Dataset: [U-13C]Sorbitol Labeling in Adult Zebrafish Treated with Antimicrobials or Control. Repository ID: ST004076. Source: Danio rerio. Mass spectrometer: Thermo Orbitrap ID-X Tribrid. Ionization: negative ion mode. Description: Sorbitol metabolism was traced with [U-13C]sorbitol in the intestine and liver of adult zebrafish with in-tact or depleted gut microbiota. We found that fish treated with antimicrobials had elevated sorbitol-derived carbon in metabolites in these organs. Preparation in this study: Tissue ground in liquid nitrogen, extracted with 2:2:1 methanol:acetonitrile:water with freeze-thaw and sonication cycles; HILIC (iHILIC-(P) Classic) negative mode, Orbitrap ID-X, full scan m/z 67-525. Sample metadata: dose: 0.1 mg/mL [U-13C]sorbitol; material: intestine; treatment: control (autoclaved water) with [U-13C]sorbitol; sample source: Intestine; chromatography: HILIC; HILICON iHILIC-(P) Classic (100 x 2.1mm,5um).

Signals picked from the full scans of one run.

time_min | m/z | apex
4.20 | 121.031 | 3.7e3
4.22 | 147.030 | 4.8e3
4.23 | 201.124 | 1.0e4
4.25 | 128.035 | 2.8e4
4.25 | 126.905 | 1.3e4
4.26 | 114.936 | 7.2e3
4.26 | 254.008 | 5.5e3
4.27 | 343.086 | 4.1e3
4.29 | 254.023 | 6.6e3
4.29 | 147.030 | 4.5e3
4.30 | 103.040 | 8.9e4
4.30 | 143.991 | 1.3e4
4.30 | 145.050 | 5.1e3
4.30 | 96.970 | 3.5e3
4.31 | 120.038 | 2.5e4
4.31 | 162.940 | 7.1e3
4.31 | 189.004 | 3.5e3
4.32 | 124.984 | 4.6e4
4.32 | 231.943 | 1.5e4
4.32 | 209.949 | 1.3e4
4.32 | 161.913 | 1.0e4
4.32 | 118.993 | 8.2e3
4.32 | 169.098 | 7.1e3
4.32 | 225.926 | 6.2e3
4.32 | 273.076 | 6.0e3
4.32 | 316.921 | 4.9e3
4.32 | 187.024 | 4.3e3
4.35 | 146.969 | 5.8e3
4.35 | 237.008 | 5.4e3
4.35 | 146.968 | 4.8e3
4.35 | 117.019 | 4.7e3
4.37 | 99.009 | 2.3e4
4.37 | 373.209 | 4.5e3
4.38 | 132.012 | 4.9e4
4.38 | 146.969 | 4.2e3
4.39 | 147.066 | 1.3e4
4.39 | 328.122 | 5.1e3
4.39 | 151.043 | 4.7e3
4.40 | 202.079 | 7.2e3
4.41 | 217.119 | 2.9e4
4.41 | 142.998 | 5.5e3
4.43 | 256.019 | 6.9e3
4.45 | 304.097 | 5.7e3
4.45 | 254.008 | 5.2e3
4.45 | 151.043 | 4.6e3
4.46 | 253.031 | 1.3e4
4.47 | 221.030 | 7.3e3
4.48 | 142.998 | 5.6e3
4.48 | 174.956 | 5.1e3
4.49 | 187.109 | 1.6e4
4.50 | 254.026 | 5.2e3
4.51 | 185.043 | 5.0e3
4.52 | 254.009 | 3.6e3
4.53 | 119.947 | 3.3e3
4.54 | 130.051 | 1.0e4
4.54 | 295.067 | 3.3e3
4.55 | 166.018 | 9.0e4
4.56 | 228.993 | 2.0e4
4.56 | 281.099 | 8.0e3
4.56 | 96.969 | 5.9e3
4.56 | 305.012 | 4.0e3
4.58 | 89.025 | 7.3e4
4.58 | 142.998 | 6.9e3
4.59 | 99.009 | 5.8e4
4.59 | 146.025 | 5.6e3
4.60 | 129.019 | 5.3e4
4.60 | 181.071 | 4.9e3
4.60 | 191.019 | 4.2e3
4.60 | 115.041 | 4.0e3
4.61 | 226.997 | 1.2e5
4.61 | 179.067 | 5.1e3
4.61 | 373.209 | 3.4e3
4.62 | 214.022 | 2.6e4
4.62 | 88.040 | 1.1e4
4.62 | 226.012 | 5.2e3
4.62 | 116.934 | 4.2e3
4.63 | 111.009 | 2.1e4
4.63 | 119.038 | 7.0e3
4.63 | 176.095 | 6.4e3
4.64 | 102.019 | 4.0e3
4.64 | 133.050 | 3.8e3
4.64 | 152.023 | 3.5e3
4.65 | 218.104 | 6.8e4
4.65 | 99.009 | 6.4e4
4.65 | 190.035 | 9.0e3
4.65 | 147.030 | 7.4e3
4.65 | 118.993 | 4.0e3
4.65 | 219.106 | 3.6e3
4.66 | 123.902 | 3.2e4
4.66 | 125.900 | 9.5e3
4.66 | 114.936 | 9.3e3
4.66 | 176.097 | 7.2e3
4.66 | 112.987 | 6.2e3
4.67 | 143.035 | 7.5e4
4.67 | 129.020 | 5.8e4
4.67 | 208.985 | 6.9e3
4.68 | 173.009 | 1.4e4
4.68 | 165.019 | 8.3e3
4.68 | 152.048 | 7.4e3
4.68 | 160.061 | 5.8e3
4.68 | 187.110 | 4.0e3
4.69 | 99.009 | 6.9e4
4.69 | 102.056 | 3.8e4
4.69 | 117.056 | 5.1e3
4.69 | 210.044 | 3.4e3
4.71 | 152.048 | 6.6e3
4.71 | 157.098 | 4.5e3
4.72 | 162.984 | 7.1e3
4.72 | 190.037 | 3.6e3
4.73 | 270.104 | 4.5e3
4.74 | 206.105 | 5.3e3
4.76 | 206.103 | 1.0e4
4.77 | 102.057 | 5.4e3
4.77 | 88.998 | 4.8e3
4.77 | 267.064 | 4.1e3
4.77 | 92.034 | 3.9e3
4.78 | 89.009 | 4.5e3
4.79 | 281.052 | 1.8e4
4.79 | 384.153 | 8.9e3
4.79 | 263.043 | 4.5e3
4.79 | 89.039 | 3.9e3
4.79 | 88.998 | 3.9e3
4.79 | 130.088 | 3.5e3
4.79 | 89.016 | 3.4e3
4.80 | 143.036 | 9.6e3
4.80 | 263.041 | 6.0e3
4.80 | 89.051 | 4.8e3
4.80 | 88.989 | 3.8e3
4.80 | 89.060 | 3.7e3
4.81 | 267.066 | 8.4e3
4.81 | 135.031 | 5.7e3
4.81 | 111.010 | 4.4e3
4.82 | 171.029 | 7.8e3
4.83 | 201.038 | 8.8e3
4.83 | 498.358 | 4.2e3
4.84 | 357.106 | 3.0e4
4.84 | 171.027 | 1.3e4
4.84 | 255.235 | 8.3e3
4.84 | 268.071 | 6.2e3
4.84 | 179.058 | 4.4e3
4.85 | 535.155 | 4.6e3
4.86 | 87.009 | 1.7e4
4.86 | 201.040 | 6.5e3
4.87 | 258.148 | 3.8e3
4.87 | 255.021 | 3.3e3
4.88 | 99.009 | 8.5e3
4.89 | 187.042 | 5.4e4
4.89 | 182.990 | 1.4e4
4.89 | 179.056 | 7.2e3
4.89 | 330.069 | 7.1e3
4.89 | 186.047 | 4.4e3
4.90 | 186.045 | 7.6e3
4.90 | 255.019 | 5.2e3
4.90 | 303.050 | 5.2e3
4.90 | 89.040 | 5.0e3
4.90 | 89.052 | 4.8e3
4.90 | 89.010 | 4.0e3
4.93 | 129.019 | 7.9e3
4.94 | 210.088 | 4.4e3
4.96 | 157.125 | 5.2e3
4.97 | 127.004 | 2.6e4
4.97 | 236.007 | 8.1e3
4.97 | 293.178 | 3.7e3
4.98 | 146.966 | 2.5e4
4.98 | 281.054 | 5.1e3
5.00 | 73.030 | 3.1e4
5.02 | 94.981 | 1.3e4
5.02 | 258.148 | 5.4e3
5.04 | 177.041 | 6.4e4
5.04 | 127.004 | 4.8e4
5.05 | 258.146 | 8.1e3
5.05 | 164.074 | 6.2e3
5.06 | 147.045 | 2.4e4
5.06 | 147.066 | 3.8e3
5.07 | 165.076 | 1.3e5
5.07 | 125.900 | 9.3e3
5.08 | 160.062 | 5.3e4
5.08 | 212.090 | 1.2e4
5.08 | 129.020 | 5.0e3
5.10 | 73.030 | 1.9e4
5.10 | 212.092 | 8.0e3
5.10 | 226.075 | 7.0e3
5.11 | 99.009 | 5.2e3
5.12 | 164.075 | 1.4e4
5.12 | 246.075 | 4.0e3
5.12 | 250.039 | 3.6e3
5.13 | 130.090 | 8.9e4
5.13 | 164.076 | 1.8e4
5.13 | 164.077 | 1.2e4
5.13 | 127.004 | 1.1e4
5.13 | 131.093 | 6.3e3
5.13 | 131.093 | 5.2e3
5.13 | 226.077 | 4.5e3
5.14 | 131.084 | 6.6e3
5.14 | 120.038 | 5.0e3
5.14 | 99.009 | 4.9e3
5.14 | 270.104 | 3.6e3
5.14 | 133.051 | 3.3e3
5.15 | 256.059 | 6.5e3
5.16 | 281.114 | 5.1e3
